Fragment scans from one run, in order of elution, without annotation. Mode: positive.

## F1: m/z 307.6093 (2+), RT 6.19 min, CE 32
ions = [(84.044,133),(84.081,325),(86.096,700),(132.102,484),(158.020,146),(160.033,104),(216.048,999),(262.104,411),(262.594,116),(266.060,111),(276.591,299),(285.597,364),(294.055,102),(312.063,240)]

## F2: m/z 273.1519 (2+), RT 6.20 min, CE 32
ions = [(69.070,56),(87.916,53),(110.071,178),(156.078,71),(199.096,56),(208.104,99),(232.139,225),(241.143,145),(246.136,89),(255.142,999),(255.643,226),(264.147,978),(264.648,223),(443.038,52)]

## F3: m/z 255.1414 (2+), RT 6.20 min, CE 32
ions = [(86.097,322),(110.072,134),(112.112,410),(114.055,127),(199.101,101),(209.128,120),(223.063,205),(225.043,155),(227.140,306),(232.139,336),(237.078,99),(240.939,96),(241.039,186),(255.141,999)]

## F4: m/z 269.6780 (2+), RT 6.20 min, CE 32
ions = [(84.081,389),(204.628,51),(228.664,119),(251.667,593),(252.169,152),(260.673,999),(261.174,282),(269.678,81),(373.249,107),(391.260,94),(392.251,51)]

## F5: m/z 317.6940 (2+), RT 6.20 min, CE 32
ions = [(84.081,605),(86.096,900),(110.071,999),(129.102,582),(147.113,150),(156.077,217),(266.161,203),(284.172,339),(297.185,143),(299.684,361),(308.688,545),(309.190,194),(315.195,189),(317.694,957)]

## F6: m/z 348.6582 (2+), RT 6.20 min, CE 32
ions = [(70.065,203),(84.045,241),(110.071,344),(120.081,981),(166.061,165),(186.091,168),(195.087,106),(219.609,187),(231.113,999),(235.119,523),(341.157,127),(351.140,204),(420.198,113),(438.210,221)]

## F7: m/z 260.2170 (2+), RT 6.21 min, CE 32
ions = [(58.065,226),(71.086,58),(84.081,451),(85.028,579),(112.112,299),(138.626,59),(201.112,233),(214.169,158),(223.176,98),(251.707,999),(252.206,323),(391.296,279),(392.294,57),(462.371,75)]

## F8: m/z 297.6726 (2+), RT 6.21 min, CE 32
ions = [(81.070,76),(84.081,218),(88.039,99),(223.618,59),(234.665,140),(247.655,67),(256.660,56),(279.662,715),(280.166,250),(281.051,180),(283.031,164),(288.668,999),(289.175,449),(300.062,229)]

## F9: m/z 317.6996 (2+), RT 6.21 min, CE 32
ions = [(84.081,630),(86.096,711),(110.071,999),(129.102,530),(147.113,143),(156.077,232),(266.161,193),(284.171,309),(297.185,144),(299.684,369),(300.185,148),(308.689,576),(309.191,164),(315.196,230)]

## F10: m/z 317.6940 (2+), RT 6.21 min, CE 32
ions = [(84.081,588),(86.096,655),(110.071,999),(129.103,457),(130.086,156),(156.077,207),(266.160,217),(284.170,287),(297.184,153),(299.684,385),(308.689,571),(309.190,183),(315.196,217),(317.694,897)]

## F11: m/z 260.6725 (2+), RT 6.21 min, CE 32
ions = [(58.065,260),(84.081,455),(85.028,580),(99.081,81),(112.112,315),(201.112,220),(214.169,159),(223.176,96),(243.139,85),(251.707,999),(252.208,366),(260.672,339),(391.296,298),(462.373,89)]

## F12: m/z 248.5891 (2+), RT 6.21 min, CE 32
ions = [(70.065,276),(86.096,244),(169.062,190),(177.571,191),(178.068,192),(187.073,552),(203.574,540),(205.074,198),(206.064,183),(212.579,365),(225.019,208),(239.585,235),(243.031,285),(248.589,999)]

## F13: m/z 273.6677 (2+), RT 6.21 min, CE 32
ions = [(110.072,250),(121.029,80),(156.077,101),(167.034,76),(199.097,98),(232.138,119),(241.143,251),(255.142,999),(255.645,245),(258.904,202),(264.147,716),(264.654,281),(265.152,79),(273.668,292)]

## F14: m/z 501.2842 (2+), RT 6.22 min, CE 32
ions = [(86.096,739),(110.071,586),(112.112,283),(187.071,271),(201.123,681),(204.098,504),(209.129,264),(227.139,999),(253.119,249),(255.134,320),(271.129,662),(370.161,247),(591.675,267),(592.003,249)]

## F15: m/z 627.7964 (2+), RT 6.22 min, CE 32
ions = [(110.071,270),(112.112,185),(113.071,75),(129.102,114),(185.165,98),(253.091,67),(541.751,67),(590.340,61),(596.801,82),(597.289,80),(605.803,999),(606.301,544),(760.376,72),(760.712,73)]

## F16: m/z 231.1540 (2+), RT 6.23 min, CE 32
ions = [(72.081,236),(84.045,245),(84.081,301),(100.941,124),(120.081,999),(144.111,152),(173.111,188),(176.195,130),(183.911,135),(186.092,371),(200.155,283),(213.161,235),(217.030,164),(222.149,526)]

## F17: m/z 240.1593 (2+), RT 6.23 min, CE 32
ions = [(71.049,307),(84.081,288),(171.291,196),(181.917,413),(200.154,609),(222.147,999),(222.649,358),(226.046,738),(227.022,504),(229.003,302),(231.153,442),(242.040,280),(243.020,244),(391.251,186)]

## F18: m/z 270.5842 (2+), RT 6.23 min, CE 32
ions = [(70.065,188),(86.096,423),(169.061,218),(178.069,266),(187.073,607),(203.574,366),(205.073,235),(212.578,239),(225.018,250),(239.584,779),(240.082,210),(248.589,999),(249.093,205),(261.173,196)]

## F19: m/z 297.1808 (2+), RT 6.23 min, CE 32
ions = [(84.081,139),(87.055,295),(209.130,146),(217.643,204),(226.649,599),(227.150,178),(235.656,252),(258.657,181),(279.662,573),(281.051,379),(283.030,192),(288.668,782),(299.062,999),(479.311,220)]

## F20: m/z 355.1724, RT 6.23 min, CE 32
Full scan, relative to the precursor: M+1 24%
ions = [(72.081,6),(84.044,9),(84.081,11),(110.072,12),(355.172,999)]

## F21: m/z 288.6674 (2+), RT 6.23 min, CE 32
ions = [(55.054,84),(69.069,75),(70.028,69),(81.070,81),(84.081,308),(88.040,147),(223.617,80),(226.648,96),(234.666,197),(247.652,90),(270.657,76),(279.662,775),(280.164,278),(288.667,999)]

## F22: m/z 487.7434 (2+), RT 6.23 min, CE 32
ions = [(72.081,354),(86.096,255),(88.039,132),(110.071,244),(129.102,155),(141.103,161),(156.103,158),(186.124,488),(201.124,999),(214.119,180),(229.117,200),(532.273,334),(746.369,278),(760.385,225)]

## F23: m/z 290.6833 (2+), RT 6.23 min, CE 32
ions = [(55.055,46),(74.060,42),(84.081,254),(120.082,43),(218.869,150),(259.667,49),(272.673,250),(273.171,43),(281.678,999),(282.180,236),(290.682,128)]

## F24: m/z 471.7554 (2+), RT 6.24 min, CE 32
ions = [(84.081,253),(106.050,151),(110.071,69),(129.102,215),(145.061,121),(163.072,97),(203.102,55),(392.244,140),(428.239,55),(462.747,93),(463.253,65),(471.756,999),(537.317,111),(711.405,56)]

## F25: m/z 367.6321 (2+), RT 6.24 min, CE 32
ions = [(70.065,999),(84.045,297),(110.072,400),(120.082,253),(196.573,272),(225.125,294),(252.089,377),(266.088,270),(274.186,518),(303.604,330),(336.114,314),(345.121,877),(345.624,254),(367.627,939)]

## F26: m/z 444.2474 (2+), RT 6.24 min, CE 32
ions = [(70.065,59),(84.044,51),(84.081,87),(110.072,984),(129.102,60),(167.093,78),(195.088,180),(435.237,64),(444.247,999),(481.323,43),(490.214,52),(693.406,77),(750.426,181),(751.432,56)]

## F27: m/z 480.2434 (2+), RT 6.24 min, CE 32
ions = [(72.081,551),(84.081,210),(110.072,296),(141.103,212),(169.096,231),(186.124,999),(214.118,390),(268.126,326),(339.164,383),(409.170,402),(473.580,170),(532.273,472),(647.304,240),(746.370,444)]

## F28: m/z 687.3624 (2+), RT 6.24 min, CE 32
ions = [(110.071,128),(120.081,43),(129.102,184),(240.135,32),(261.061,80),(277.121,24),(335.100,97),(604.826,31),(605.316,24),(664.852,40),(678.353,29),(678.853,27),(687.365,999),(805.422,47)]

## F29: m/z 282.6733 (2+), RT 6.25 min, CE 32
ions = [(74.060,515),(84.081,229),(102.055,369),(120.066,983),(130.050,236),(228.168,294),(237.172,416),(273.675,307),(285.010,233),(300.062,284),(301.058,181),(334.240,264),(417.311,999),(418.313,196)]

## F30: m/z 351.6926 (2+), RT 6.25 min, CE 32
ions = [(84.044,636),(86.096,999),(101.071,204),(129.066,97),(132.102,310),(171.113,151),(197.128,174),(213.111,95),(228.134,91),(242.150,83),(243.134,166),(297.155,72),(311.664,95),(315.166,70)]

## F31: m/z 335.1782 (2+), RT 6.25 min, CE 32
ions = [(110.071,138),(119.049,132),(123.044,234),(147.044,182),(165.055,202),(280.168,147),(289.174,129),(303.171,222),(303.669,122),(312.175,681),(312.677,209),(326.173,165),(335.180,999),(350.232,122)]

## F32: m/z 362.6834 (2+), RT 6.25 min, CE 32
ions = [(86.096,999),(143.118,47),(171.113,87),(324.127,55),(362.683,51),(370.133,89),(498.191,137),(554.253,87),(594.250,43),(611.276,288),(612.281,63)]

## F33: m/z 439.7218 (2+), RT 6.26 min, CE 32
ions = [(70.065,999),(110.071,221),(117.066,115),(120.081,148),(127.087,150),(158.093,91),(175.120,242),(217.132,254),(274.188,973),(358.687,125),(367.696,810),(368.196,250),(490.264,202),(637.332,232)]

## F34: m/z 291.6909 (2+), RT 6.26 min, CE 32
ions = [(74.060,491),(84.081,215),(90.055,182),(102.055,307),(120.065,999),(130.050,191),(218.868,287),(228.167,314),(237.172,370),(273.681,294),(334.238,198),(399.298,219),(417.311,717),(418.311,182)]

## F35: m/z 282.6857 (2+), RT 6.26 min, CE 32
ions = [(74.060,482),(84.080,256),(102.055,404),(120.066,983),(130.051,230),(228.168,314),(237.172,460),(273.675,405),(285.010,397),(300.062,490),(301.061,366),(334.237,260),(417.311,999),(447.326,227)]

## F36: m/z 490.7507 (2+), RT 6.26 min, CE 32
ions = [(70.065,338),(72.081,714),(84.045,260),(84.081,429),(110.071,855),(129.102,470),(212.140,252),(446.302,428),(455.553,285),(486.251,486),(490.750,999),(543.763,266),(593.297,474),(593.793,259)]

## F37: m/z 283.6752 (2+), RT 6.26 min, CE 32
ions = [(60.045,999),(84.081,64),(237.161,60),(251.669,65),(265.664,138),(274.671,347),(275.173,82),(301.057,89),(416.280,115),(434.291,213),(461.301,572),(462.307,141),(479.311,533),(480.316,127)]

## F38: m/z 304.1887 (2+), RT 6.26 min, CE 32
ions = [(81.070,451),(82.073,171),(84.044,999),(85.029,198),(99.081,814),(100.084,400),(101.086,255),(245.127,226),(277.664,182),(295.185,315),(295.679,283),(397.283,184),(415.296,209),(590.345,187)]

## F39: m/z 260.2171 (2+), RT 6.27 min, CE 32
ions = [(58.065,191),(84.081,264),(86.096,89),(112.112,270),(132.102,156),(197.128,204),(214.169,143),(223.176,108),(227.653,183),(242.150,484),(243.134,297),(251.705,999),(252.206,245),(391.297,271)]

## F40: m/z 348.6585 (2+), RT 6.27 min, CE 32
ions = [(60.081,455),(84.081,999),(85.028,908),(107.069,446),(110.072,874),(120.081,607),(136.062,879),(216.540,610),(246.925,435),(330.205,554),(340.205,805),(377.235,571)]

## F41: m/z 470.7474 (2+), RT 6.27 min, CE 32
ions = [(74.060,454),(84.044,202),(101.071,116),(102.055,143),(140.071,325),(168.065,210),(185.092,179),(203.103,974),(231.098,570),(461.743,321),(470.749,390),(623.367,143),(710.397,999),(711.399,304)]

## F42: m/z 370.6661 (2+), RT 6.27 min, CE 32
ions = [(86.096,316),(218.086,88),(227.092,349),(227.590,94),(241.091,97),(291.122,107),(291.614,398),(292.113,91),(305.118,92),(305.611,227),(314.124,999),(314.626,205),(362.152,78),(370.666,806)]

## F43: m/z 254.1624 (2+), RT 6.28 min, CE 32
ions = [(70.065,129),(114.103,135),(158.114,234),(167.118,272),(180.108,205),(187.114,118),(214.157,409),(214.658,101),(223.162,320),(236.152,999),(236.654,248),(245.157,771),(245.659,210),(254.161,156)]

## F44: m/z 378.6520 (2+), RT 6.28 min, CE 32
ions = [(84.045,209),(86.096,999),(101.071,232),(220.073,97),(226.074,147),(235.078,134),(290.102,115),(299.110,174),(304.100,131),(313.105,422),(313.605,163),(370.145,100),(378.650,220),(467.134,143)]

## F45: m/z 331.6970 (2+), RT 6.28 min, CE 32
ions = [(70.065,126),(110.071,200),(112.087,131),(156.077,155),(157.108,126),(175.119,620),(292.663,140),(304.681,276),(312.178,999),(313.185,134),(313.687,948),(314.188,325),(322.692,695),(323.195,260)]

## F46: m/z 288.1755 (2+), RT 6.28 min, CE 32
ions = [(87.055,343),(88.039,267),(98.024,167),(99.008,141),(209.131,137),(217.644,239),(226.649,999),(227.151,179),(235.655,402),(249.652,152),(258.656,245),(415.294,315),(416.286,123),(461.303,374)]

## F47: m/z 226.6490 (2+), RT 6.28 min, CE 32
ions = [(135.584,175),(139.087,373),(161.600,90),(164.605,95),(169.100,88),(170.605,200),(177.612,186),(204.139,97),(217.644,427),(218.144,145),(226.649,999),(228.997,88),(377.259,118),(395.268,110)]

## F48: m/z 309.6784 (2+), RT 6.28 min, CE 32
ions = [(110.071,393),(136.076,84),(147.077,70),(221.103,154),(259.658,82),(268.666,511),(269.166,135),(277.670,610),(278.171,224),(291.667,389),(292.171,102),(300.154,90),(300.673,999),(301.175,304)]

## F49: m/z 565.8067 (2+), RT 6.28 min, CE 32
ions = [(84.044,189),(84.081,440),(110.072,381),(129.102,999),(186.124,224),(324.192,284),(434.292,237),(479.312,342),(521.799,620),(522.300,250),(543.812,893),(544.313,392),(548.338,217),(589.332,148)]

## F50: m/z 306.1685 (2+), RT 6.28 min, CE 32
ions = [(84.044,500),(86.097,793),(102.055,156),(110.071,382),(130.050,999),(141.102,160),(148.060,225),(213.098,559),(312.166,135),(334.237,137),(417.311,440),(418.313,158),(435.321,156),(498.243,124)]

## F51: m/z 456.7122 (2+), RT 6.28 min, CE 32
ions = [(70.065,999),(86.096,89),(87.055,91),(88.039,89),(110.072,109),(112.087,58),(113.071,95),(227.143,93),(229.155,344),(426.203,65),(536.253,80),(614.327,59),(623.255,70),(640.280,156)]

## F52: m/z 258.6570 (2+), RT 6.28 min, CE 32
ions = [(55.055,141),(84.081,100),(135.583,74),(139.087,173),(170.603,90),(209.131,207),(212.651,80),(217.644,317),(218.138,196),(226.649,999),(227.151,266),(235.654,294),(398.242,101),(444.248,72)]

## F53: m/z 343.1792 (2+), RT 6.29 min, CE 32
ions = [(70.065,104),(84.044,639),(86.096,999),(110.072,327),(132.103,143),(159.092,223),(171.113,134),(197.129,240),(213.099,224),(243.133,159),(255.119,84),(311.664,98),(312.169,95),(397.180,157)]

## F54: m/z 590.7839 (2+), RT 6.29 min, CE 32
ions = [(84.044,229),(84.081,251),(86.097,341),(101.071,146),(110.071,782),(129.102,341),(156.077,353),(212.140,492),(240.135,353),(307.104,447),(568.789,999),(569.289,481),(798.380,193),(897.446,342)]

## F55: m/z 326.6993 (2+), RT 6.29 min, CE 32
ions = [(60.045,282),(76.039,168),(84.081,105),(85.028,999),(87.056,333),(98.025,107),(98.984,158),(119.085,326),(147.080,427),(165.092,144),(232.651,132),(435.324,124),(479.304,154),(566.342,154)]

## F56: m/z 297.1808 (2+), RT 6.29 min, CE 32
ions = [(84.045,132),(87.055,353),(99.008,172),(130.050,372),(217.644,207),(218.139,149),(226.649,999),(227.151,206),(235.653,370),(258.657,242),(281.051,153),(415.297,129),(417.310,155),(479.311,300)]

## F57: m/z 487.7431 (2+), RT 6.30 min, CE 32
ions = [(70.065,230),(72.081,469),(110.072,186),(120.081,126),(156.103,234),(169.098,143),(186.124,407),(201.124,999),(214.119,125),(229.117,281),(532.273,408),(647.304,139),(746.371,293),(760.381,202)]

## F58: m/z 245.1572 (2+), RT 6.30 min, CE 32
ions = [(70.065,160),(112.087,90),(114.103,174),(145.087,99),(158.114,263),(167.118,169),(180.107,186),(187.115,140),(214.157,366),(223.163,141),(227.147,115),(236.152,999),(236.654,239),(245.160,449)]

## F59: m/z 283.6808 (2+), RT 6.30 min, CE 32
ions = [(60.045,385),(70.065,64),(218.632,126),(225.639,71),(251.672,196),(252.171,59),(265.670,372),(266.171,110),(274.675,999),(275.176,273),(283.681,352),(461.302,227),(462.307,61),(479.312,197)]

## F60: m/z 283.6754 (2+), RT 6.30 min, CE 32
ions = [(60.045,391),(70.065,61),(218.631,100),(225.641,57),(251.673,189),(252.175,53),(265.670,408),(266.169,99),(274.675,999),(275.177,303),(434.289,87),(461.301,235),(462.307,59),(479.312,199)]

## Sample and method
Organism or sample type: Homo sapiens
MS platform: Thermo Q Exactive HF-X Orbitrap
Preparation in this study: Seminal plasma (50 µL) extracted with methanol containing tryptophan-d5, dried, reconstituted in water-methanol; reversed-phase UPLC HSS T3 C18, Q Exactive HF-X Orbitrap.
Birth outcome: Not-live birth
Material: seminal plasma
Clinical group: low semen quality
Run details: seminal quality: LSQ
Title: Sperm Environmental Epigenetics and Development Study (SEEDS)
